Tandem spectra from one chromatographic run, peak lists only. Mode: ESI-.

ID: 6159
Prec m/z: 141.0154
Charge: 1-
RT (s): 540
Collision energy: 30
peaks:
* 72.4228		763
* 98.6754		999
* 123.3353		732

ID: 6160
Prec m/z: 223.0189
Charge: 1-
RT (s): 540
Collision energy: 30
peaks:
* 99.0049		57
* 141.0154		999

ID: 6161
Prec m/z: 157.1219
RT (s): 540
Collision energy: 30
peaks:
* 75.0072		226
* 89.0227		97
* 93.0524		46
* 98.9314		33
* 98.9375		238
* 113.0959		71
* 113.9247		814
* 157.1219		999

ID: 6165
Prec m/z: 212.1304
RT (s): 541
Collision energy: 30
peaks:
* 92.0490		328
* 134.0267		58
* 136.0423		237
* 141.0001		345
* 146.0960		496
* 148.1116		999
* 156.0109		222

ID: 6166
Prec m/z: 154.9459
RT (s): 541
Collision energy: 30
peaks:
* 72.9917		108
* 92.2352		10
* 154.9459		999

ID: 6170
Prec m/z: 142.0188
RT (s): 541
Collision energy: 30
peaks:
* 76.9261		999

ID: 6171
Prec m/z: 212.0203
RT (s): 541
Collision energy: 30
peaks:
* 92.0490		291
* 136.0423		239
* 140.9998		314
* 146.0959		481
* 148.1116		999
* 156.0108		219

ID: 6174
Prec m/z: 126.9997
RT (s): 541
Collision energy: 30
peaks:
* 103.3146		881
* 111.5775		999

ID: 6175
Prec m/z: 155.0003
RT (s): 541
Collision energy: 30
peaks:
* 72.9915		999
* 73.0278		129

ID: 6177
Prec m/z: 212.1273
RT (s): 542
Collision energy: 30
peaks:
* 92.0490		316
* 134.0267		46
* 136.0422		228
* 140.9999		330
* 146.0960		450
* 148.1116		999
* 156.0108		197

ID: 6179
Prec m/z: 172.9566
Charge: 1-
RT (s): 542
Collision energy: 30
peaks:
* 154.9459		999
* 172.9565		215

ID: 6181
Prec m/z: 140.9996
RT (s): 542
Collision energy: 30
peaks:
* 74.8715		919
* 92.5283		999
* 93.7118		903
* 107.9996		898

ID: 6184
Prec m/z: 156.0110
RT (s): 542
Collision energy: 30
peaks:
* 79.9798		30
* 92.0490		493
* 156.0110		999

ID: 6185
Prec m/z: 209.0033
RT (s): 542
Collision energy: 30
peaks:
* 94.9790		43
* 124.8967		45
* 126.9998		999
* 141.0156		304
* 166.9823		67
* 172.9577		57
* 191.0569		54
* 197.8329		181

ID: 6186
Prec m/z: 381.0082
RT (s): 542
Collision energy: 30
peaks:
* 174.9905		133
* 217.0019		999
* 217.0392		98

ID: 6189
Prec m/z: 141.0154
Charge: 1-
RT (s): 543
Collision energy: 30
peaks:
* 72.8984		855
* 74.9071		814
* 75.8940		744
* 77.0180		739
* 77.0361		824
* 77.0877		817
* 80.0305		771
* 83.0750		999
* 93.0094		865
* 98.8781		822
* 109.0669		776
* 113.0909		777
* 118.8484		814
* 125.8689		901
* 127.8678		815
* 127.9430		745

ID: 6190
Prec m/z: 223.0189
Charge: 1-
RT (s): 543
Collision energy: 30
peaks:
* 141.0154		999
* 141.0519		41

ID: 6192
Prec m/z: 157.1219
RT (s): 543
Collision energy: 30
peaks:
* 75.0071		244
* 89.0225		38
* 98.9377		227
* 113.0956		33
* 113.9247		780
* 157.1219		999

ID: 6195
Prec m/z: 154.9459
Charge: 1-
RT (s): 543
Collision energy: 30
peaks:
* 72.9915		126
* 94.9789		11
* 102.9174		12
* 113.0597		10
* 154.9459		999

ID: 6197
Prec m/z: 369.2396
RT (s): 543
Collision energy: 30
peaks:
* 82.0090		949
* 114.6338		862
* 133.5223		999
* 190.2687		938
* 205.7099		922
* 255.3650		859
* 297.4264		917
* 311.9622		977

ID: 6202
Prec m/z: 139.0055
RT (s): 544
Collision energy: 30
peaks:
* 96.9587		999
* 109.8471		42
* 139.0051		335

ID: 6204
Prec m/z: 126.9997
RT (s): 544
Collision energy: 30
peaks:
* 111.0701		999

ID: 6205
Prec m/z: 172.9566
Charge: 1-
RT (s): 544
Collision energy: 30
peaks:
* 154.9459		999
* 172.9565		206

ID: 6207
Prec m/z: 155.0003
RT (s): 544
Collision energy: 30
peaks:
* 70.0035		72
* 72.9916		999
* 73.0278		92

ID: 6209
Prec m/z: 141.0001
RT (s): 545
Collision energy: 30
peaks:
* 91.7059		896
* 96.9613		999

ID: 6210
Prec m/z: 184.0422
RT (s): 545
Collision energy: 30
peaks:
* 76.9685		69
* 94.9790		42
* 164.0171		8
* 166.0316		106
* 182.0269		18
* 184.0422		999

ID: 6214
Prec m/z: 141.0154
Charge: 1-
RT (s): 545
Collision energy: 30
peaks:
* 70.9536		967
* 75.7805		886
* 98.2759		898
* 110.3460		878
* 119.8474		999

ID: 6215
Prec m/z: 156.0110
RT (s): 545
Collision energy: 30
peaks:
* 79.9796		47
* 92.0490		438
* 156.0110		999

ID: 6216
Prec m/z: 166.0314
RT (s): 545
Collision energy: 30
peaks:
* 85.1769		607
* 86.1764		608
* 118.8890		660
* 148.0205		999
* 156.9062		609
* 161.3744		590

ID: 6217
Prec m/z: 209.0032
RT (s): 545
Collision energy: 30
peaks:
* 84.9893		43
* 85.8874		43
* 126.9998		999
* 141.0157		177
* 166.9827		46
* 191.0538		43
* 202.9208		53

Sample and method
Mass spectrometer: Thermo Q Exactive Plus Orbitrap
Preparation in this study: 20 uL jejunum supernatant, biphasic liquid-liquid extraction; HILIC and CSH LC-MS/MS in positive and negative modes on Q Exactive Plus; MS-DIAL processing.
Run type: pooled QC
Method: CSH, negative mode
Sample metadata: material: Jejunum
Data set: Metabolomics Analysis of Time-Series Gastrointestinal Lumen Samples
